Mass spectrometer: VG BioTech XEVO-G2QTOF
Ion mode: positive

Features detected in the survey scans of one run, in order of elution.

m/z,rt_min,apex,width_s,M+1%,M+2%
179.033,2.50,1.4e2,4,-,-
130.011,2.51,2.0e2,5,-,-
166.088,2.51,1.3e2,5,-,-
148.059,2.51,1.3e2,2,-,-
186.958,2.51,2.6e2,3,-,-
130.049,2.51,2.2e2,7,-,-
147.044,2.51,2.1e2,3,-,-
220.111,2.51,1.9e2,2,-,-
127.077,2.51,1.3e2,2,-,-
410.215,2.53,1.7e2,3,-,-
89.506,2.53,1.4e2,4,-,-
305.092,2.53,1.3e2,3,-,-
207.047,2.54,2.9e2,3,-,-
171.994,2.54,1.6e2,3,-,-
147.029,2.54,1.5e2,8,-,-
127.074,2.55,1.5e2,1,-,-
213.076,2.56,1.7e2,3,-,-
413.079,2.56,1.5e2,3,-,-
281.105,2.57,1.4e2,2,-,-
199.987,2.57,1.4e2,1,-,-
148.060,2.57,1.7e2,3,-,-
149.931,2.57,1.2e2,3,-,-
194.057,2.58,1.7e2,3,-,-
137.058,2.58,1.7e2,3,-,-
179.039,2.58,1.5e2,2,-,-
341.137,2.58,1.4e2,1,-,-
142.123,2.58,1.3e2,1,-,-
135.100,2.59,3.4e2,2,-,-
195.061,2.59,2.5e2,1,-,-
308.085,2.59,1.4e2,2,-,-
369.084,2.59,1.3e2,1,-,-
130.006,2.59,2.3e2,2,-,-
139.002,2.59,2.2e2,2,-,-
184.985,2.59,1.2e2,2,-,-
141.959,2.60,3.7e2,1,-,-
168.066,2.60,3.3e2,3,-,-
182.985,2.60,2.4e2,11,-,-
178.123,2.60,1.8e2,1,-,-
115.076,2.60,1.5e2,1,-,-
242.982,2.60,1.4e2,3,-,-
